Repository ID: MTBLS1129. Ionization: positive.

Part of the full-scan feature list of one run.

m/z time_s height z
480.530 387 1.4e5 1
480.705 387 5.4e4 -
480.817 387 3.2e4 1
997.556 387 3.0e4 1
520.304 387 6.8e4 2
372.347 388 5.1e4 1
544.337 388 1.2e6 1
280.657 388 3.6e5 2
478.276 388 5.9e4 2
544.575 388 5.1e4 -
522.885 388 4.7e4 1
955.544 388 2.3e4 1
522.357 388 3.3e6 1
426.359 388 5.0e5 1
522.589 388 2.1e5 1
522.771 388 7.8e4 1
560.312 388 5.9e4 1
606.307 388 4.5e4 1
485.264 388 3.9e4 1
541.328 388 3.5e4 2
272.666 388 2.7e4 1
438.299 389 2.8e6 1
460.280 389 2.3e5 1
438.511 389 1.7e5 1
238.627 389 1.7e5 2
499.302 389 1.1e5 2
433.201 389 1.0e5 1
476.243 389 9.2e4 1
438.678 389 6.6e4 1
457.270 389 5.2e4 2
266.284 389 4.3e4 1
438.784 389 3.8e4 -
456.218 389 2.2e4 -
482.359 389 1.3e5 1
504.343 389 5.1e4 1
104.106 390 7.3e4 1
84.960 391 6.2e5 -
298.045 391 2.1e4 -
572.372 391 7.4e4 1
594.352 391 2.6e4 1
383.205 393 2.5e5 1
411.094 393 2.2e4 -
125.987 394 9.0e4 -
510.354 395 3.7e4 1
342.336 395 2.4e4 1
452.372 395 2.6e4 1
506.327 397 4.0e4 -
464.314 398 1.2e6 1
486.293 398 7.7e4 1
251.636 398 6.6e4 2
459.219 398 6.3e4 1
464.531 398 6.2e4 1
502.260 398 4.6e4 1
508.377 398 6.5e4 1
358.367 398 7.4e4 1
570.353 398 3.3e4 1
548.372 399 1.3e5 1
293.663 399 2.1e4 2
468.310 399 9.5e4 1
368.352 400 4.8e4 -
510.354 401 1.7e5 1
274.656 401 2.3e4 2
506.323 402 4.4e4 1
327.252 402 5.9e5 1
283.223 402 1.7e5 1
371.275 402 6.4e4 1
305.269 402 5.1e4 1
349.295 402 3.3e4 -
350.325 402 2.1e4 1
452.313 404 1.2e5 1
490.328 408 4.3e4 1
452.313 411 1.4e5 1
428.373 412 6.9e5 1
428.584 412 3.1e4 1
450.356 412 2.8e4 1
482.326 413 2.6e5 1
341.307 413 1.7e5 1
504.307 413 4.1e4 1
260.641 413 3.0e4 2
524.372 414 3.4e5 1
546.353 414 7.7e4 1
281.662 414 3.5e4 2
104.106 415 3.5e4 1
454.388 415 1.4e5 1
400.378 417 4.7e4 1
425.215 420 1.6e5 1
214.920 421 7.5e5 -
84.960 421 6.1e5 -
782.565 421 1.0e5 -
725.555 421 5.9e4 1
480.404 421 3.2e4 1
780.548 421 2.4e4 1
520.273 421 1.5e5 1
538.243 421 3.4e4 1
566.275 421 2.4e4 1
504.307 422 8.2e5 1
464.315 422 5.5e5 1
341.307 422 4.3e5 1
482.547 422 2.8e5 1
260.641 422 2.5e5 2
501.298 422 2.0e5 2
482.725 422 1.1e5 -
477.230 422 1.0e5 1
482.834 422 8.3e4 1
963.638 422 6.3e4 1
310.309 422 4.6e4 1
461.263 422 4.4e4 1
493.312 422 4.0e4 2
504.533 422 3.5e4 -
269.643 422 2.8e4 2
464.531 422 2.6e4 -
482.326 422 3.6e6 1
964.636 422 2.1e4 1
522.322 423 1.6e5 2
524.375 423 4.3e6 1
524.606 423 3.5e5 1
524.787 423 1.3e5 1
524.902 423 1.1e5 -
525.902 423 7.0e4 -
526.042 423 4.4e4 -
281.666 423 3.3e5 2
562.328 423 1.0e5 1
543.344 423 8.6e4 2
506.359 423 5.8e4 1
546.353 424 2.1e6 1
546.592 424 8.8e4 1
487.278 424 7.5e4 1
546.774 424 2.2e4 -
608.324 424 6.0e4 1
631.328 424 2.3e4 1
104.106 425 8.5e4 1
530.321 428 2.9e4 1
508.341 428 2.4e5 1
550.388 429 2.7e5 1
572.368 429 5.5e4 1
294.670 429 2.2e4 2
125.986 430 5.2e4 -
341.178 432 2.4e4 1
303.232 433 8.6e4 1
252.643 433 8.3e4 2
725.554 433 8.3e4 1
466.332 434 2.9e6 1
488.312 434 3.2e5 1
466.549 434 1.6e5 1
466.721 434 6.3e4 1
504.280 434 5.3e4 1
294.315 434 4.1e4 1
461.234 434 3.5e4 1
466.832 434 3.5e4 -
485.302 434 3.0e4 2
526.314 434 8.8e4 -
548.294 434 2.1e4 -
532.382 435 4.5e4 -
508.372 435 2.6e4 1
510.391 435 4.9e4 1
456.404 435 2.0e5 1
485.112 436 2.5e4 1
482.420 437 6.1e4 1
492.345 439 1.5e5 1
329.246 448 6.2e5 1
367.194 448 1.1e5 1
385.167 448 4.9e4 1
373.210 448 4.9e4 1
311.236 448 4.1e4 1
778.535 448 3.0e4 1
84.961 450 5.5e5 -
735.398 453 7.8e5 1
742.496 453 6.4e5 1
719.425 454 3.8e6 1
714.469 454 7.1e5 1
473.193 454 5.2e5 1
719.696 454 2.6e5 1
307.131 454 1.7e5 1
719.801 454 1.1e5 -
719.910 454 9.5e4 1
720.042 454 6.6e4 1
368.199 454 3.5e4 2
455.181 454 3.4e4 1
714.737 454 2.9e4 -
473.411 454 2.1e4 -
484.436 454 2.1e4 1
741.403 455 5.5e4 -
259.170 455 2.2e4 1
305.248 455 2.5e6 1
760.584 455 5.6e5 1
717.409 455 4.7e5 1
808.582 455 3.3e5 1
287.239 455 2.6e5 -
703.572 455 2.5e5 1
725.554 455 1.7e5 1
786.599 455 1.7e5 1
756.551 455 1.6e5 1
780.550 455 1.5e5 1
778.534 455 1.3e5 1
361.168 455 1.3e5 1
343.195 455 1.3e5 1
758.567 455 1.3e5 1
269.227 455 8.6e4 -
752.521 455 5.9e4 1
305.564 455 5.0e4 1
